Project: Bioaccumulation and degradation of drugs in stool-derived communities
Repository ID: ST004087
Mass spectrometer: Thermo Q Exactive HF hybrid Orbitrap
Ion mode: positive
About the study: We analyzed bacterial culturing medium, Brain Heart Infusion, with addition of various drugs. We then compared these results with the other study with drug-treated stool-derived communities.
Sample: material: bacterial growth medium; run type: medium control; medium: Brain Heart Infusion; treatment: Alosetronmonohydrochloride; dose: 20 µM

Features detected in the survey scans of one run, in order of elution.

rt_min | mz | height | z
2.93 | 324.184 | 4.6e5 | -
2.93 | 886.414 | 4.4e5 | -
2.93 | 445.277 | 4.1e5 | -
2.93 | 272.172 | 4.4e6 | 1
2.93 | 234.108 | 3.8e6 | -
2.93 | 364.065 | 3.4e6 | -
2.93 | 157.074 | 3.2e6 | -
2.93 | 476.199 | 3.1e6 | 1
2.93 | 361.219 | 1.4e6 | -
2.93 | 589.310 | 1.2e6 | 2
2.93 | 221.077 | 1.1e6 | -
2.93 | 83.061 | 1.1e6 | -
2.93 | 152.057 | 9.6e5 | -
2.93 | 361.208 | 9.0e5 | -
2.93 | 404.250 | 8.9e5 | -
2.93 | 436.241 | 8.6e5 | -
2.93 | 93.045 | 8.5e5 | -
2.93 | 400.719 | 7.9e5 | -
2.93 | 251.192 | 7.1e5 | -
2.93 | 440.238 | 6.3e5 | -
2.93 | 481.160 | 6.2e5 | -
2.93 | 207.627 | 5.6e5 | -
2.93 | 395.204 | 4.8e5 | -
2.93 | 432.258 | 3.6e5 | -
2.94 | 446.261 | 3.5e6 | -
2.94 | 675.283 | 1.7e6 | -
2.94 | 260.172 | 1.3e6 | -
2.94 | 261.119 | 1.3e6 | -
2.94 | 95.061 | 1.3e6 | -
2.94 | 315.203 | 1.2e6 | -
2.94 | 695.674 | 1.1e6 | 3
2.94 | 193.082 | 1.0e6 | -
2.94 | 414.246 | 9.3e5 | -
2.94 | 290.207 | 8.4e5 | -
2.94 | 265.239 | 6.7e5 | -
2.94 | 388.231 | 6.1e5 | -
2.94 | 315.713 | 5.8e5 | -
2.95 | 158.092 | 3.6e6 | -
2.95 | 257.197 | 2.1e6 | -
2.95 | 400.230 | 1.8e6 | -
2.95 | 336.140 | 1.7e6 | -
2.95 | 675.330 | 1.5e6 | -
2.95 | 252.134 | 9.9e5 | -
2.95 | 181.157 | 8.3e5 | -
2.95 | 149.023 | 3.4e5 | -
2.95 | 457.277 | 2.2e6 | -
2.95 | 582.302 | 1.2e6 | 2
2.95 | 322.708 | 1.1e6 | -
2.95 | 112.087 | 1.0e6 | -
2.95 | 175.770 | 8.9e5 | -
2.95 | 174.472 | 8.4e5 | -
2.95 | 241.129 | 6.3e5 | -
2.95 | 329.193 | 6.0e5 | -
2.95 | 398.240 | 5.9e5 | -
2.95 | 275.179 | 5.9e5 | -
2.95 | 459.267 | 4.0e5 | -
2.95 | 232.165 | 3.6e5 | -
2.96 | 263.087 | 2.6e6 | -
2.96 | 92.131 | 1.2e6 | -
2.96 | 101.108 | 1.2e6 | -
2.96 | 174.135 | 1.1e6 | -
2.96 | 438.736 | 9.4e5 | -
2.96 | 574.806 | 7.4e5 | -
2.96 | 114.103 | 7.2e5 | -
2.96 | 113.071 | 6.6e5 | -
2.96 | 475.288 | 5.9e5 | -
2.96 | 723.349 | 4.3e5 | -
2.96 | 335.156 | 3.4e5 | -
2.97 | 490.214 | 3.5e6 | -
2.97 | 138.137 | 2.9e6 | -
2.97 | 372.224 | 2.8e6 | -
2.97 | 396.237 | 2.5e6 | 2
2.97 | 293.218 | 2.3e6 | -
2.97 | 317.193 | 2.2e6 | -
2.97 | 577.246 | 2.2e6 | -
2.97 | 360.224 | 1.8e6 | -
2.97 | 669.351 | 1.4e6 | 2
2.97 | 146.614 | 1.3e6 | -
2.97 | 112.076 | 1.3e6 | -
2.97 | 147.614 | 1.2e6 | -
2.97 | 131.083 | 1.0e6 | -
2.97 | 191.066 | 1.0e6 | -
2.97 | 611.304 | 8.0e5 | 1
2.97 | 431.261 | 7.5e5 | -
2.97 | 258.187 | 5.9e5 | -
2.97 | 82.066 | 5.6e5 | -
2.97 | 102.092 | 5.5e5 | -
2.97 | 476.271 | 5.2e5 | -
2.97 | 342.177 | 3.8e5 | -
2.97 | 257.234 | 3.3e6 | 1
2.97 | 247.658 | 3.2e6 | -
2.97 | 494.308 | 2.6e6 | 1
2.97 | 533.275 | 1.4e6 | -
2.97 | 313.187 | 1.3e6 | -
2.97 | 408.234 | 8.9e5 | -
2.97 | 390.235 | 6.2e5 | -
2.97 | 61.538 | 5.7e5 | -
2.97 | 99.092 | 5.7e5 | -
2.97 | 214.083 | 4.8e5 | -
2.98 | 289.187 | 2.7e6 | -
2.98 | 391.201 | 2.1e6 | 1
2.98 | 347.204 | 1.4e6 | -
2.98 | 70.066 | 1.3e6 | -
2.98 | 257.179 | 1.2e6 | -
2.98 | 402.234 | 9.8e5 | -
2.98 | 301.187 | 5.4e5 | -
2.98 | 411.217 | 5.0e5 | -
2.99 | 391.146 | 2.7e6 | -
2.99 | 257.124 | 2.1e6 | -
2.99 | 285.119 | 1.8e6 | -
2.99 | 260.053 | 1.1e6 | -
2.99 | 558.324 | 1.0e6 | -
2.99 | 231.623 | 9.8e5 | -
2.99 | 219.147 | 8.6e5 | -
2.99 | 447.257 | 7.9e5 | -
2.99 | 477.751 | 7.4e5 | 2
2.99 | 417.245 | 4.8e5 | -
2.99 | 474.256 | 4.5e5 | -
2.99 | 213.135 | 4.3e5 | -
2.99 | 425.262 | 3.8e5 | -
2.99 | 418.243 | 3.7e5 | -
2.99 | 64.088 | 3.5e5 | -
2.99 | 321.140 | 3.6e6 | 1
2.99 | 319.198 | 2.8e6 | -
2.99 | 262.103 | 1.9e6 | -
2.99 | 522.764 | 1.6e6 | 2
2.99 | 416.226 | 1.2e6 | -
2.99 | 314.146 | 1.1e6 | -
2.99 | 657.328 | 1.0e6 | -
2.99 | 695.342 | 8.1e5 | -
2.99 | 249.072 | 7.4e5 | -
2.99 | 225.645 | 6.6e5 | -
2.99 | 267.156 | 6.4e5 | -
2.99 | 64.033 | 5.9e5 | -
2.99 | 331.198 | 4.6e5 | -
2.99 | 439.590 | 4.4e5 | -
2.99 | 318.177 | 4.1e5 | -
3.00 | 347.193 | 3.6e6 | 1
3.00 | 208.653 | 3.5e6 | 2
3.00 | 213.098 | 3.0e6 | -
3.00 | 266.179 | 2.9e6 | 2
3.00 | 251.167 | 2.2e6 | -
3.00 | 318.130 | 1.9e6 | -
3.00 | 375.199 | 1.6e6 | -
3.00 | 222.656 | 1.5e6 | -
3.00 | 219.134 | 1.5e6 | -
3.00 | 416.298 | 1.4e6 | 1
3.00 | 473.273 | 1.3e6 | 1
3.00 | 662.318 | 1.1e6 | -
3.00 | 244.171 | 1.0e6 | -
3.00 | 230.168 | 1.0e6 | -
3.00 | 221.077 | 9.8e5 | -
3.00 | 418.229 | 8.5e5 | -
3.00 | 406.157 | 7.6e5 | -
3.00 | 534.252 | 6.4e5 | -
3.00 | 377.215 | 5.8e5 | -
3.00 | 291.174 | 5.8e5 | -
3.00 | 588.293 | 5.7e5 | -
3.00 | 405.745 | 5.6e5 | -
3.00 | 461.272 | 5.5e5 | -
3.00 | 376.146 | 5.2e5 | -
3.00 | 549.247 | 4.5e5 | -
3.00 | 80.050 | 4.4e5 | -
3.00 | 448.240 | 4.2e5 | -
3.00 | 258.174 | 3.9e5 | -
3.00 | 311.687 | 3.8e5 | -
3.00 | 344.721 | 3.7e5 | -
3.01 | 333.188 | 2.1e6 | -
3.01 | 319.161 | 2.0e6 | 1
3.01 | 388.292 | 1.9e6 | 1
3.01 | 294.148 | 1.7e6 | -
3.01 | 194.650 | 1.7e6 | 2
3.01 | 662.823 | 1.6e6 | 2
3.01 | 489.267 | 1.1e6 | 1
3.01 | 523.753 | 9.3e5 | 2
3.01 | 226.082 | 9.3e5 | -
3.01 | 579.298 | 7.6e5 | -
3.01 | 405.210 | 7.1e5 | -
3.01 | 349.208 | 6.9e5 | -
3.01 | 233.124 | 6.9e5 | -
3.01 | 429.245 | 6.3e5 | -
3.01 | 322.154 | 5.9e5 | -
3.01 | 287.244 | 5.6e5 | -
3.01 | 445.313 | 5.5e5 | -
3.01 | 457.775 | 4.9e5 | -
3.01 | 459.329 | 4.4e5 | -
3.01 | 256.645 | 4.3e5 | -
3.01 | 436.728 | 4.2e5 | -
3.01 | 358.208 | 3.4e5 | -
3.01 | 270.120 | 3.3e6 | -
3.01 | 649.819 | 1.8e6 | 2
3.01 | 338.513 | 1.7e6 | 3
3.01 | 361.183 | 1.7e6 | -
3.01 | 346.209 | 1.1e6 | -
3.01 | 163.108 | 1.0e6 | -
3.01 | 654.358 | 8.9e5 | -
3.01 | 409.735 | 6.6e5 | -
3.01 | 374.215 | 6.5e5 | -
3.01 | 525.315 | 6.1e5 | -
3.01 | 287.673 | 4.9e5 | -
3.01 | 418.205 | 4.5e5 | -
3.01 | 323.200 | 4.5e5 | -
3.01 | 349.217 | 4.2e5 | -
3.01 | 250.172 | 3.6e5 | -
3.02 | 377.130 | 3.8e6 | 1
3.02 | 467.741 | 1.3e6 | 2
3.02 | 277.151 | 1.1e6 | -
3.02 | 377.203 | 1.1e6 | -
3.02 | 215.648 | 9.7e5 | -
3.02 | 244.124 | 8.3e5 | -
3.02 | 237.176 | 8.3e5 | -
3.02 | 473.345 | 7.9e5 | -
3.02 | 279.677 | 6.0e5 | -
3.02 | 294.689 | 5.1e5 | -
3.02 | 803.378 | 4.4e5 | -
3.02 | 434.238 | 4.3e5 | -
3.02 | 459.256 | 4.0e5 | -
3.02 | 298.685 | 3.9e5 | -
3.02 | 489.225 | 3.8e5 | -
3.02 | 321.208 | 3.6e5 | -
3.03 | 591.294 | 4.5e6 | 2
3.03 | 387.713 | 2.3e6 | 2
3.03 | 205.118 | 1.4e6 | -
3.03 | 551.231 | 1.2e6 | -
3.03 | 271.104 | 1.2e6 | -
3.03 | 404.227 | 1.2e6 | 2
3.03 | 376.219 | 1.0e6 | -
3.03 | 526.773 | 1.0e6 | 2
3.03 | 360.199 | 8.2e5 | -
3.03 | 414.217 | 7.5e5 | 2
3.03 | 363.199 | 7.2e5 | -
3.03 | 618.309 | 7.1e5 | -
3.03 | 287.177 | 6.9e5 | -
3.03 | 307.205 | 5.7e5 | -
3.03 | 287.681 | 5.7e5 | -
3.03 | 292.163 | 5.3e5 | -
3.03 | 408.209 | 5.2e5 | -
3.03 | 258.679 | 4.7e5 | -
3.03 | 315.688 | 4.2e5 | -
3.03 | 238.155 | 3.9e5 | -
3.03 | 322.188 | 3.9e5 | -
3.03 | 206.127 | 3.7e5 | -
3.03 | 403.231 | 3.7e5 | -
3.03 | 542.773 | 3.6e5 | -
3.03 | 290.146 | 3.6e6 | -
3.03 | 289.162 | 3.3e6 | 1
3.03 | 518.265 | 2.2e6 | 2
3.03 | 199.132 | 1.9e6 | 2
3.03 | 201.645 | 1.6e6 | 2
3.03 | 325.148 | 1.5e6 | 2
3.03 | 295.150 | 1.5e6 | 1
3.03 | 335.193 | 1.2e6 | -
3.03 | 213.207 | 1.1e6 | -
3.03 | 332.193 | 9.7e5 | -
3.03 | 252.163 | 9.4e5 | 2
3.03 | 237.164 | 9.2e5 | 2
3.03 | 383.240 | 8.2e5 | 1
3.03 | 402.283 | 7.8e5 | -
3.03 | 489.115 | 6.9e5 | -
3.03 | 391.194 | 6.6e5 | -
3.03 | 273.174 | 5.9e5 | -
3.03 | 252.169 | 5.4e5 | -
3.03 | 373.683 | 5.1e5 | -
3.03 | 366.212 | 4.6e5 | 2
3.03 | 294.677 | 4.1e5 | -
3.03 | 427.710 | 4.0e5 | -
3.03 | 434.223 | 3.5e5 | -
3.03 | 286.685 | 3.5e5 | -
3.04 | 404.214 | 3.9e6 | 1
3.04 | 517.335 | 3.2e6 | 1
3.04 | 146.165 | 2.2e6 | -
3.04 | 362.204 | 1.8e6 | -
3.04 | 363.188 | 1.6e6 | 1
3.04 | 266.166 | 1.5e6 | 2
3.04 | 374.276 | 1.3e6 | 1
3.04 | 187.642 | 1.2e6 | 2
3.04 | 380.203 | 1.1e6 | -
3.04 | 432.220 | 8.2e5 | -
3.04 | 410.214 | 5.9e5 | -
3.04 | 272.682 | 5.8e5 | -
3.04 | 623.216 | 5.7e5 | -
3.04 | 319.172 | 5.3e5 | -
3.04 | 476.711 | 5.2e5 | -
3.04 | 251.670 | 4.4e5 | -
3.04 | 433.241 | 4.3e5 | -
3.04 | 390.210 | 3.9e5 | -
3.04 | 419.213 | 3.8e5 | -
3.05 | 391.182 | 7.9e5 | -
3.05 | 265.674 | 4.0e5 | -
3.05 | 349.172 | 2.3e6 | 1
3.05 | 390.198 | 1.8e6 | -
3.05 | 173.134 | 1.0e6 | -
3.05 | 238.166 | 7.8e5 | 2
3.05 | 377.167 | 6.3e5 | -
3.05 | 515.264 | 5.3e5 | 2
3.05 | 518.247 | 5.2e5 | -
3.05 | 401.263 | 4.4e5 | -
3.05 | 551.195 | 4.4e5 | -
3.05 | 485.974 | 4.4e5 | 3
3.05 | 533.616 | 4.2e5 | 3
3.05 | 308.159 | 4.1e5 | -
3.05 | 250.159 | 3.8e5 | -
3.05 | 631.368 | 3.7e5 | -
3.05 | 438.208 | 3.6e5 | -
3.05 | 293.136 | 3.5e5 | -
3.06 | 491.788 | 2.2e6 | 2
3.06 | 259.627 | 1.3e6 | 2
3.06 | 328.194 | 8.3e5 | 3
3.06 | 420.714 | 7.8e5 | 2
3.06 | 300.198 | 6.4e5 | -
3.06 | 401.895 | 6.3e5 | -
3.06 | 200.637 | 6.0e5 | -
3.06 | 587.310 | 5.3e5 | 2
3.06 | 243.151 | 3.7e5 | -
3.06 | 458.777 | 3.5e5 | -
3.07 | 79.022 | 3.9e6 | -
3.07 | 156.593 | 4.6e5 | -
3.07 | 373.178 | 4.0e5 | -
3.07 | 484.780 | 3.7e5 | 2
3.08 | 142.590 | 6.6e5 | -
3.08 | 151.035 | 1.3e6 | 1
3.08 | 380.217 | 8.0e5 | 2
3.08 | 187.629 | 7.8e5 | -
3.08 | 201.632 | 3.7e5 | 2
3.09 | 352.117 | 8.8e5 | -
3.09 | 261.037 | 5.4e5 | -
3.09 | 173.626 | 4.8e5 | -
3.09 | 143.597 | 3.6e5 | -
3.10 | 166.114 | 1.6e6 | 2
3.10 | 84.081 | 1.3e6 | -
3.10 | 152.111 | 9.5e5 | 2
3.10 | 346.245 | 6.7e5 | -
3.10 | 312.178 | 5.1e5 | -
3.10 | 477.772 | 4.9e5 | 2
3.10 | 202.635 | 3.9e5 | -
3.10 | 374.251 | 3.6e5 | -
3.11 | 275.208 | 3.7e6 | 1
3.11 | 303.214 | 2.6e6 | 1
3.11 | 412.230 | 5.7e5 | -
3.11 | 376.256 | 4.1e5 | -
3.11 | 266.658 | 1.4e6 | 2
3.11 | 118.065 | 1.4e6 | -
3.11 | 532.309 | 5.7e5 | 1
3.11 | 362.240 | 4.6e5 | -
3.11 | 230.143 | 3.6e5 | -
3.12 | 357.693 | 8.0e5 | 2
3.13 | 146.165 | 4.6e6 | -
3.13 | 380.235 | 5.0e5 | 2
3.14 | 322.175 | 7.0e5 | 2
3.15 | 118.065 | 1.7e6 | -
3.15 | 426.223 | 9.8e5 | 2
3.15 | 390.704 | 2.2e6 | 2
3.16 | 260.805 | 4.7e5 | 3
3.16 | 308.218 | 4.0e5 | -
3.17 | 74.097 | 1.2e6 | -
3.17 | 60.045 | 8.9e5 | -
3.19 | 90.055 | 4.1e6 | -
3.19 | 116.071 | 2.6e6 | -
3.19 | 72.081 | 2.5e6 | -
3.20 | 104.071 | 1.3e6 | -
3.21 | 203.223 | 4.1e5 | -
3.23 | 90.055 | 4.1e6 | -
3.23 | 118.065 | 2.0e6 | -
3.24 | 118.065 | 2.0e6 | -
3.24 | 89.060 | 3.9e5 | -
3.27 | 129.139 | 4.4e5 | -
3.27 | 125.986 | 1.0e6 | -
3.27 | 167.013 | 8.0e5 | -
3.30 | 74.097 | 1.5e6 | -
3.30 | 147.168 | 4.8e5 | -
3.31 | 104.071 | 1.3e6 | -
3.32 | 95.049 | 5.6e5 | -
3.32 | 214.080 | 3.8e5 | -
3.34 | 114.092 | 1.2e6 | -
3.34 | 60.045 | 1.1e6 | -
3.34 | 426.223 | 7.5e5 | 2
3.34 | 95.049 | 6.7e5 | -
3.35 | 118.065 | 2.3e6 | -
3.35 | 74.097 | 1.5e6 | -
3.35 | 214.099 | 4.8e5 | -
3.35 | 214.102 | 4.6e5 | -
3.37 | 61.040 | 9.3e5 | -
3.37 | 215.016 | 4.5e5 | -
3.38 | 74.097 | 1.7e6 | -
3.38 | 97.040 | 4.0e5 | -
3.39 | 72.081 | 2.2e6 | -
3.39 | 116.071 | 2.2e6 | -
3.39 | 104.071 | 1.3e6 | -
3.40 | 100.076 | 1.2e6 | -
3.41 | 60.045 | 1.3e6 | -
3.41 | 86.060 | 1.3e6 | -
3.41 | 61.040 | 1.1e6 | -
3.44 | 72.081 | 2.1e6 | -
3.45 | 74.097 | 1.5e6 | -
3.47 | 118.065 | 2.4e6 | -
3.47 | 114.092 | 1.2e6 | -
3.48 | 100.076 | 1.2e6 | -
3.48 | 107.071 | 8.9e5 | -
3.49 | 72.081 | 2.0e6 | -
3.50 | 60.045 | 1.3e6 | -
